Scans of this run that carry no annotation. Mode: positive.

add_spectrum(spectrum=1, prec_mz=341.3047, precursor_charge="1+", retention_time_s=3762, masses=np.array([285.296, 341.302, 267.267, 95.076, 109.067, 81.107, 123.101, 324.950, 111.103, 249.265, 137.056, 326.022, 266.327, 151.151, 323.180, 165.200]), heights=np.array([100, 73, 53, 26, 25, 21, 21, 18, 16, 15, 15, 12, 11, 8, 6, 6]))

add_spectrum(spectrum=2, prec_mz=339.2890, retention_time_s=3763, masses=np.array([265.231, 247.224, 95.050, 135.039, 321.242, 121.064, 149.090, 109.121, 81.097, 97.091, 163.116, 151.088, 283.263, 123.056, 111.050, 177.140, 137.061, 165.048, 107.076, 191.148, 153.143, 125.114]), heights=np.array([100, 46, 18, 17, 17, 17, 16, 12, 12, 10, 8, 8, 7, 7, 6, 6, 6, 5, 5, 5, 4, 4]))

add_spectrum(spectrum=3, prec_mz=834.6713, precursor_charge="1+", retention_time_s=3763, masses=np.array([776.643, 775.650, 774.630, 563.489, 446.376, 649.506, 547.479, 652.727]), heights=np.array([100, 13, 12, 11, 9, 7, 6, 6]))

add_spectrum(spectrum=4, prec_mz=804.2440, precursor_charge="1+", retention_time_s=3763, masses=np.array([420.316, 183.949, 761.591, 760.535, 385.211, 786.679, 744.870, 745.586, 663.671, 785.774, 787.824, 184.966, 662.617, 547.492, 619.623, 679.805, 599.552, 621.543, 771.652, 507.441, 769.725, 681.722, 414.351, 601.642, 505.407, 605.715, 743.740, 531.472, 575.603, 620.849, 373.021, 680.647, 577.614]), heights=np.array([100, 90, 66, 34, 29, 28, 25, 24, 17, 16, 15, 13, 12, 11, 10, 10, 9, 7, 7, 7, 7, 7, 6, 6, 6, 6, 5, 5, 5, 5, 4, 4, 4]))

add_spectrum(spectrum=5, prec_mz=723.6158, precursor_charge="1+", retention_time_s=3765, masses=np.array([599.503, 706.518, 705.581, 618.580, 678.636, 663.320, 625.605, 688.659, 407.399, 660.674, 590.484, 677.895, 383.343, 184.049, 408.342, 603.649, 600.403, 452.431, 707.159, 635.518, 642.647, 664.323, 608.593, 589.514, 409.372, 424.471, 591.453, 537.278, 575.481, 319.169, 385.362, 659.855, 689.658, 569.475, 604.619, 649.376]), heights=np.array([100, 80, 47, 40, 35, 34, 29, 22, 22, 19, 17, 16, 15, 12, 12, 11, 11, 11, 11, 11, 11, 11, 10, 10, 10, 9, 9, 9, 9, 7, 7, 6, 6, 6, 6, 6]))

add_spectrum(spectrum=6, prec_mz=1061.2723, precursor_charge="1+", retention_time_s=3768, masses=np.array([1061.274, 357.042, 372.287, 358.125, 373.122, 447.224, 448.184, 355.123, 1043.081, 431.177, 356.192, 343.025, 281.069, 371.149, 375.141, 1043.947, 283.083, 359.068, 432.095, 267.098, 345.104, 835.857, 449.188, 430.018, 341.024, 445.249, 269.084, 250.978, 429.206, 374.117, 344.101, 888.940, 522.258, 341.977, 446.109, 253.034]), heights=np.array([100, 16, 11, 9, 8, 8, 8, 7, 7, 7, 7, 6, 5, 5, 5, 4, 4, 4, 3, 3, 3, 3, 3, 2, 2, 2, 2, 2, 2, 2, 2, 2, 2, 2, 2, 2]))

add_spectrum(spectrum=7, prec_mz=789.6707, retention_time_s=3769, masses=np.array([183.978, 184.987, 771.711]), heights=np.array([100, 18, 12]))

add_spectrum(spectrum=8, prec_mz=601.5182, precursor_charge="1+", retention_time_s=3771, masses=np.array([319.242, 545.493, 265.183, 527.495, 263.187, 339.269, 583.504, 245.176, 321.234, 509.502, 337.255, 247.204, 252.234, 149.041, 175.109, 163.022, 135.039, 301.184, 335.254, 161.095, 177.095, 253.221, 189.084, 151.039, 147.070, 165.159, 489.482, 133.023, 565.608, 503.527, 277.284, 249.119, 235.169, 584.520]), heights=np.array([100, 73, 59, 58, 56, 38, 25, 22, 20, 20, 17, 15, 13, 11, 10, 9, 9, 8, 8, 7, 7, 6, 6, 5, 5, 5, 5, 5, 4, 4, 4, 4, 4, 4]))

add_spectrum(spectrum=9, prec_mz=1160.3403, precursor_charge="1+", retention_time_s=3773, masses=np.array([1112.318, 429.095, 355.079, 430.100, 1126.395, 1111.644, 356.081, 503.264, 504.222, 281.097, 341.026, 577.287, 371.148, 282.089, 342.023, 1110.500, 1125.544]), heights=np.array([100, 52, 44, 37, 34, 24, 19, 17, 17, 16, 13, 9, 6, 5, 5, 5, 5]))

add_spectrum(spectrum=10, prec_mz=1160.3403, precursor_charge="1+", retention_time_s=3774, masses=np.array([1111.141, 429.037, 355.019, 1125.296, 503.066, 281.011, 445.066, 341.017, 651.025, 371.121, 577.019, 1109.706, 325.023, 1095.043, 266.897]), heights=np.array([100, 66, 47, 31, 27, 16, 14, 13, 7, 7, 6, 6, 6, 5, 5]))

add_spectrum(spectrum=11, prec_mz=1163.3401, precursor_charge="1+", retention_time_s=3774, masses=np.array([1114.279, 1128.293, 1113.520, 355.015, 429.069, 431.076, 430.131, 356.089, 357.109, 1112.666, 341.094, 505.168, 504.218, 281.052, 341.974, 343.057, 432.195, 506.062, 282.050, 1098.309, 371.097, 503.095, 267.007, 326.052]), heights=np.array([100, 41, 26, 25, 23, 23, 18, 16, 16, 8, 8, 7, 7, 7, 7, 6, 5, 5, 5, 4, 4, 4, 4, 4]))

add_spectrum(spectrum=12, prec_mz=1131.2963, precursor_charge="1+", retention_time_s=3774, masses=np.array([354.991, 371.076, 429.043, 341.083, 445.101, 372.156, 446.066, 357.011, 280.993, 447.115, 431.091, 430.131, 356.062, 373.020, 267.009, 283.080, 324.985, 505.145, 342.023, 343.033, 268.083, 325.960, 250.966, 503.294, 504.172, 1114.999, 357.986, 327.124, 268.988, 282.013, 521.098, 264.309, 519.178, 520.163, 1113.910, 285.060]), heights=np.array([100, 86, 65, 56, 55, 48, 47, 46, 43, 43, 42, 38, 36, 34, 32, 21, 18, 15, 15, 15, 14, 14, 13, 12, 12, 12, 10, 8, 8, 8, 8, 8, 8, 8, 7, 7]))

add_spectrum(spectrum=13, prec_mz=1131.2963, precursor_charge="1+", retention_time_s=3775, masses=np.array([371.194, 429.082, 355.055, 445.103, 446.197, 356.030, 341.081, 266.999, 372.074, 430.124, 281.009, 342.059, 325.000, 282.063, 519.172, 1112.992, 1096.084, 250.970, 520.198, 503.174, 504.227, 248.997, 325.915, 249.968, 265.052, 327.057, 1114.381, 298.271]), heights=np.array([100, 89, 87, 70, 60, 46, 45, 42, 40, 33, 29, 25, 19, 19, 17, 12, 11, 11, 11, 11, 10, 8, 7, 7, 5, 5, 4, 4]))

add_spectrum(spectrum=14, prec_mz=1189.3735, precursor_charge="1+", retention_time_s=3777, masses=np.array([429.145, 1113.281, 355.077, 1127.323, 430.173, 357.175, 341.016, 431.118, 505.244, 371.128, 356.056, 1112.069, 445.318, 504.195, 281.037, 343.119, 342.201, 503.205, 326.021, 414.998, 267.075, 324.988, 917.969, 447.192, 373.087, 653.396, 579.221, 1097.652, 1128.215, 269.041, 502.553, 1061.706, 446.237, 267.994, 326.973, 1039.478]), heights=np.array([100, 63, 62, 58, 57, 50, 40, 37, 35, 33, 25, 24, 23, 21, 21, 16, 16, 15, 11, 10, 10, 9, 8, 8, 6, 6, 6, 6, 6, 5, 5, 5, 5, 5, 5, 5]))

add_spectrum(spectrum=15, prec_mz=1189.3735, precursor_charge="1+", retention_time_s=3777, masses=np.array([429.066, 355.140, 430.170, 356.038, 1112.334, 503.152, 1126.334, 504.209, 341.006, 1111.608, 281.012, 445.230, 371.091, 578.164, 341.977, 416.148, 577.187, 446.224, 520.203, 742.321, 1170.986, 267.146, 873.102]), heights=np.array([100, 89, 68, 65, 61, 49, 47, 32, 26, 24, 19, 19, 16, 14, 10, 7, 7, 7, 5, 5, 4, 4, 4]))

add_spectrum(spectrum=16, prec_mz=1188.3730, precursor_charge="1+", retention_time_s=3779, masses=np.array([429.029, 355.045, 1111.262, 503.071, 281.019, 340.974, 445.172, 519.185, 1125.419, 371.064, 577.126, 324.930, 249.109, 267.018, 1170.182, 1109.746, 873.301, 250.899, 295.082, 414.972, 651.289]), heights=np.array([100, 85, 53, 40, 30, 28, 15, 14, 13, 12, 11, 8, 7, 6, 6, 6, 5, 5, 5, 5, 4]))

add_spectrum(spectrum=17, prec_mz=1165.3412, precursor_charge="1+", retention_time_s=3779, masses=np.array([1165.353, 1116.277, 1130.295, 1115.596, 431.158, 432.176, 430.089, 357.024, 429.194, 356.073, 355.086, 506.180, 505.129, 1114.548, 433.188, 358.112, 281.030, 282.119, 341.082, 502.979, 507.173, 504.161, 324.957, 343.102, 1099.974, 447.260, 282.968, 344.059]), heights=np.array([100, 26, 10, 8, 6, 6, 5, 5, 4, 4, 4, 3, 3, 2, 2, 2, 2, 1, 1, 1, 1, 1, 1, 1, 1, 1, 1, 1]))

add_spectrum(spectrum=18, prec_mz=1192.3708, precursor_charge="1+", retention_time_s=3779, masses=np.array([431.160, 1115.329, 357.125, 356.060, 355.151, 1129.379, 358.034, 430.219, 432.135, 429.092, 503.169, 341.013, 342.025, 283.121, 343.126, 281.094, 371.116, 372.116, 282.154, 506.443, 447.157, 505.120, 1174.438, 877.177, 267.959, 373.414, 445.349, 328.941, 651.051, 285.031, 565.376, 875.943, 1144.090, 344.134, 433.101, 330.878]), heights=np.array([100, 77, 70, 64, 59, 58, 43, 43, 38, 34, 33, 25, 21, 21, 21, 18, 18, 18, 17, 16, 15, 13, 13, 13, 12, 12, 11, 10, 10, 9, 9, 9, 8, 8, 7, 6]))

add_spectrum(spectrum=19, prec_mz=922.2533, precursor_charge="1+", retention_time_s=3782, masses=np.array([237.040, 311.100, 429.148, 355.159, 371.203, 207.000, 519.122, 445.116, 533.193, 281.093, 341.046, 385.154, 607.188, 459.189]), heights=np.array([100, 16, 13, 11, 10, 8, 8, 8, 8, 7, 7, 7, 6, 6]))

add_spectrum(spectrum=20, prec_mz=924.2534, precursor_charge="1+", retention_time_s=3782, masses=np.array([237.079, 238.080, 239.077, 896.617, 297.765, 270.072]), heights=np.array([100, 19, 16, 5, 5, 4]))

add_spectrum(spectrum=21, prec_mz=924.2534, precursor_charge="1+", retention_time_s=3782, masses=np.array([237.016, 238.019, 239.056, 311.066, 341.052, 206.998, 355.097, 207.992, 357.111, 461.289, 430.103, 608.162, 313.115, 431.220, 609.091, 371.132, 892.100, 429.107, 373.118, 533.116, 905.839, 267.955, 267.115, 447.196, 356.070, 385.047, 519.344, 445.157, 312.191]), heights=np.array([100, 41, 26, 13, 11, 11, 10, 8, 7, 7, 7, 7, 7, 6, 6, 6, 6, 6, 6, 5, 5, 5, 5, 5, 5, 5, 4, 4, 4]))

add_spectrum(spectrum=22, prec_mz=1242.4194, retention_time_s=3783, masses=np.array([1224.099, 1180.060, 938.407, 1220.124, 1168.065, 1024.081, 1225.025, 783.727, 997.208, 898.652, 834.204, 1198.659, 1196.866, 780.224, 608.439, 437.357, 1142.882, 587.527, 905.049, 1030.961, 475.334, 1206.926, 1183.230, 901.442, 506.575, 850.787, 644.568, 1050.207, 473.312, 1011.941, 1111.811, 551.031, 788.149, 1200.733]), heights=np.array([100, 64, 64, 60, 60, 55, 54, 50, 47, 46, 46, 45, 44, 44, 41, 38, 35, 34, 33, 33, 30, 26, 24, 22, 22, 22, 17, 16, 16, 15, 13, 12, 11, 8]))

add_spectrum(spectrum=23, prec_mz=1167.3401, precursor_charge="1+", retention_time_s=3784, masses=np.array([532.701, 389.930, 875.803, 332.657, 146.119, 301.170, 1020.775, 572.886, 155.899, 396.969, 110.883]), heights=np.array([100, 89, 86, 85, 84, 83, 80, 80, 73, 71, 70]))

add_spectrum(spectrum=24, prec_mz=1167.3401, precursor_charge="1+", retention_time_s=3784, masses=np.array([1118.355, 1132.305, 358.104, 1117.699, 432.167]), heights=np.array([100, 66, 33, 32, 32]))

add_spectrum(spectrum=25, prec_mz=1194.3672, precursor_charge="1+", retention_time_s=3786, masses=np.array([1131.213, 432.150, 431.179, 1117.269, 505.050, 343.031, 358.093, 429.136, 355.178, 357.157, 356.163, 433.139, 372.083, 581.294, 430.010, 283.034, 267.123, 507.049, 344.036, 683.272, 1069.906, 833.714, 345.059, 1065.097, 281.226, 448.368, 446.376, 894.097, 359.082, 830.782, 563.268, 371.212, 675.509, 341.888, 1137.828, 435.039]), heights=np.array([100, 69, 61, 55, 47, 36, 33, 32, 32, 29, 29, 25, 23, 20, 17, 17, 15, 15, 15, 14, 13, 12, 11, 11, 11, 11, 11, 11, 11, 10, 10, 10, 10, 9, 9, 9]))

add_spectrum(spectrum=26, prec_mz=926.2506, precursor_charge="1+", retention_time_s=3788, masses=np.array([237.039, 239.023, 238.071, 866.749, 311.140, 207.060, 447.113, 908.937, 907.896, 893.698, 894.649, 387.194, 209.102, 357.139, 461.073, 611.422, 629.541, 430.084, 462.199, 373.099, 431.152, 241.075, 866.092, 609.269, 343.102, 520.214, 521.162, 372.142, 651.429, 535.288, 449.117, 207.983, 313.138, 240.056, 867.731, 507.157]), heights=np.array([100, 58, 55, 23, 18, 17, 16, 14, 14, 11, 11, 11, 11, 9, 9, 9, 9, 8, 7, 7, 7, 7, 7, 7, 6, 6, 6, 6, 6, 6, 6, 5, 5, 5, 5, 5]))

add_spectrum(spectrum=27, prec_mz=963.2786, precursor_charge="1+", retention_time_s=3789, masses=np.array([944.966, 946.003, 899.922, 619.620, 927.890, 627.666, 931.841, 707.509, 601.380, 904.886, 643.640, 620.533, 617.658, 604.831, 603.500, 822.708, 903.102, 329.299, 917.970, 881.966, 898.209, 775.861, 835.815, 615.553, 712.137, 860.807, 387.363, 851.951, 602.691, 764.378, 904.181, 876.359, 611.786, 888.752, 790.795, 669.825]), heights=np.array([100, 82, 66, 58, 30, 24, 21, 21, 19, 18, 17, 17, 16, 16, 16, 15, 15, 15, 14, 14, 13, 12, 12, 11, 11, 11, 11, 11, 11, 11, 11, 10, 10, 10, 10, 10]))

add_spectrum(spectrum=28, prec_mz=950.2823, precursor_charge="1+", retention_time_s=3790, masses=np.array([932.893, 931.868, 873.317, 898.816, 914.897, 920.071, 804.743, 868.713, 774.748, 889.908, 933.765, 577.571, 669.601, 888.991, 237.019, 863.089, 615.532, 892.157, 621.718, 589.653, 814.584, 805.552, 810.680, 616.682, 904.536, 917.895, 519.604, 532.753, 843.986, 820.742, 402.355, 840.827, 892.801, 492.536, 614.631, 648.486]), heights=np.array([100, 75, 26, 20, 18, 18, 17, 17, 17, 16, 16, 16, 15, 14, 13, 13, 13, 12, 12, 12, 12, 12, 12, 12, 11, 11, 11, 10, 10, 10, 10, 9, 9, 9, 9, 9]))

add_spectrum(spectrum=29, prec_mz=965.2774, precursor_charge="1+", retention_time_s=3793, masses=np.array([947.055, 947.838, 619.677, 901.884, 919.717, 930.082, 937.723, 637.391, 597.473, 934.046, 865.764, 907.031, 533.418, 554.083, 683.655, 618.918, 879.822, 602.509, 575.616, 811.769, 761.553, 873.974, 744.020, 902.673, 539.280, 883.720, 638.269, 836.945, 620.549, 577.723, 878.659, 642.562, 779.983, 871.771, 783.594, 345.084]), heights=np.array([100, 92, 75, 67, 42, 38, 35, 32, 31, 30, 30, 28, 27, 26, 26, 24, 23, 23, 22, 22, 21, 21, 20, 20, 19, 19, 19, 18, 18, 18, 17, 16, 16, 16, 16, 16]))

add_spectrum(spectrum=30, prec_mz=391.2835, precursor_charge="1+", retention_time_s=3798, masses=np.array([279.083, 148.950, 113.062, 166.923, 261.091, 71.080, 373.246]), heights=np.array([100, 90, 39, 21, 20, 11, 10]))

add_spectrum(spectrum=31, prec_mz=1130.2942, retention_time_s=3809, masses=np.array([355.053, 445.087, 371.099, 429.100, 341.019, 281.044, 266.979, 519.161, 503.098, 324.966, 250.982, 415.102, 593.117]), heights=np.array([100, 95, 94, 67, 52, 31, 26, 22, 18, 15, 8, 7, 5]))

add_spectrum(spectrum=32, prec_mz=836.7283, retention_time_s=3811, masses=np.array([777.625, 776.724, 651.582, 653.667, 778.546]), heights=np.array([100, 93, 10, 5, 4]))

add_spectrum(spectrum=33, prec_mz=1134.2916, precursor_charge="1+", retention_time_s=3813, masses=np.array([355.071, 447.067, 357.017, 373.037, 371.054, 356.028, 446.060, 431.158, 445.026, 372.044, 342.978, 429.109, 266.925, 430.151, 340.980, 374.050, 448.069, 281.027, 283.002, 505.195, 342.053, 521.170, 449.186, 432.202, 358.092, 327.028, 325.061, 269.028, 1116.695, 433.123, 267.994, 520.097, 375.186, 359.057, 282.052, 519.237]), heights=np.array([100, 91, 91, 87, 85, 70, 63, 60, 59, 52, 48, 47, 45, 44, 43, 40, 34, 33, 32, 31, 29, 28, 25, 25, 23, 22, 22, 20, 20, 19, 19, 16, 16, 15, 15, 13]))

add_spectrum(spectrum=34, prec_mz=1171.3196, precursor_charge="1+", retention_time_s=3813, masses=np.array([1153.932, 1077.754, 838.552, 926.037, 1127.610, 1120.589, 1025.958, 1111.855, 1137.470, 1101.286, 892.522, 974.958, 811.810, 899.624, 1048.956, 972.817, 818.583, 1163.457, 1154.928, 1097.963, 1128.943, 681.376, 1113.202, 1086.310, 726.794, 1113.821, 545.412, 799.720, 809.745, 1055.065, 624.501, 802.308, 1116.974, 584.719, 933.615, 983.233]), heights=np.array([100, 74, 66, 56, 56, 54, 46, 45, 43, 43, 41, 41, 39, 38, 36, 35, 34, 31, 31, 31, 30, 29, 29, 29, 28, 28, 27, 26, 26, 24, 23, 22, 22, 22, 22, 21]))

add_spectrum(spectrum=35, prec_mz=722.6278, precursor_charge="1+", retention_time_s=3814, masses=np.array([705.656, 603.554, 183.991, 704.544, 589.635, 423.377, 424.426, 598.634, 677.527, 425.381, 422.327, 602.587, 421.325, 687.669, 662.493, 436.471, 437.365, 617.599, 575.570, 184.952, 663.490, 649.633, 664.674, 659.724, 607.814, 678.303, 588.479, 635.424, 574.558, 604.368, 397.383, 592.330, 658.706, 451.385, 641.792, 686.604]), heights=np.array([100, 47, 36, 31, 30, 30, 28, 26, 24, 17, 17, 16, 15, 14, 13, 11, 11, 11, 11, 10, 8, 7, 7, 6, 6, 5, 5, 5, 5, 5, 5, 5, 4, 4, 4, 4]))

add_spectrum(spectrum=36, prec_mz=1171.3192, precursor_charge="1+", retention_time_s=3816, masses=np.array([1124.905, 1108.005, 1111.209, 1152.869, 1125.847, 1112.434, 1141.703, 968.185, 1039.300, 1126.823, 599.656, 785.058, 835.803, 308.247, 572.384, 981.012, 971.710, 1136.834, 973.803, 1136.069, 1086.734, 1079.856, 1057.760, 1099.162, 982.743, 1003.542, 520.214, 1049.306, 653.664, 340.088, 575.355, 919.720, 1132.947, 607.205, 776.714, 937.638]), heights=np.array([100, 96, 87, 77, 69, 67, 55, 54, 50, 49, 45, 43, 42, 42, 41, 41, 38, 37, 37, 36, 35, 32, 31, 31, 30, 27, 26, 25, 24, 24, 24, 23, 23, 22, 22, 22]))

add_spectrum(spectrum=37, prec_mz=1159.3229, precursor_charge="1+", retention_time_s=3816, masses=np.array([371.105, 266.994, 355.076, 446.093, 356.134, 1140.975, 372.269, 445.062, 341.027, 342.147, 430.203, 1099.730, 429.154, 325.031, 503.210, 1141.900, 1084.899, 864.856, 712.410, 504.192, 268.011, 857.678, 1096.150, 852.479, 951.956, 734.721, 837.082, 683.808, 684.952, 743.958, 880.655, 808.831, 750.265, 997.054, 373.979, 505.144]), heights=np.array([100, 66, 65, 63, 56, 52, 50, 44, 41, 41, 39, 38, 31, 29, 27, 23, 19, 16, 16, 15, 15, 14, 14, 13, 13, 12, 11, 11, 11, 10, 10, 10, 10, 9, 9, 9]))

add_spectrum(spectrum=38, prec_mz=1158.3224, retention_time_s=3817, masses=np.array([371.067, 445.078, 355.093, 341.033, 429.038, 519.255, 1140.076, 281.205, 503.183, 324.975, 429.698, 1025.874, 1039.936, 267.008, 837.803, 1140.943, 810.831, 322.971, 295.124, 718.604, 919.925, 1076.876, 1128.604, 770.770, 1070.077, 835.805, 837.187, 505.304, 397.128, 1015.081, 373.282, 599.467, 1097.323, 833.620, 1113.216, 338.307]), heights=np.array([100, 85, 80, 63, 61, 46, 44, 43, 35, 20, 20, 16, 15, 15, 14, 13, 12, 12, 11, 11, 10, 10, 10, 10, 10, 10, 9, 9, 9, 8, 8, 8, 8, 8, 7, 7]))

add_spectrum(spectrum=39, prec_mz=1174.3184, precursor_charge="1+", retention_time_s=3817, masses=np.array([1157.134, 850.861, 846.675, 761.629, 899.813, 355.103, 429.263, 956.850, 1129.987, 475.220, 895.004, 1156.186, 748.543, 306.105, 1025.694, 681.730, 758.474, 993.404, 868.572, 1115.396, 749.973, 1158.579, 570.883, 1139.418, 814.651, 1083.951, 772.898, 1141.919, 932.823, 799.897, 727.592, 547.420, 266.061, 1079.422, 569.199, 805.888]), heights=np.array([100, 99, 98, 92, 79, 73, 68, 66, 62, 57, 55, 55, 55, 53, 52, 52, 51, 48, 48, 48, 45, 44, 39, 38, 37, 37, 35, 35, 33, 33, 33, 32, 30, 29, 28, 28]))

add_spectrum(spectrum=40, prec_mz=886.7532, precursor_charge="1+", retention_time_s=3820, masses=np.array([841.749, 573.526, 615.558, 589.545, 587.513, 869.784, 599.579, 823.728, 868.855, 547.521, 613.529, 840.752, 851.766, 631.507, 630.527, 629.625, 591.583, 561.576, 601.545, 575.585, 827.711, 603.602, 559.456, 604.537]), heights=np.array([100, 63, 53, 50, 44, 29, 24, 16, 16, 14, 10, 9, 9, 9, 8, 8, 7, 7, 6, 6, 5, 5, 4, 4]))

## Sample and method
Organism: Mus musculus
MS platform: LTQ Orbitrap Velos Pro
Preparation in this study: Lung homogenized in ammonium bicarbonate; MPLEx chloroform/methanol extraction, lipid (organic) phase analysed by LC-MS/MS on LTQ Orbitrap Velos Pro, positive mode.
Sample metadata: method: lipidomics LC-MS/MS positive mode, LTQ Orbitrap Velos Pro; material: lung; time: 1 days
Study: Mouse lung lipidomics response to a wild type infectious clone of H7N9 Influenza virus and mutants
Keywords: omics, lipidomics, H7N9
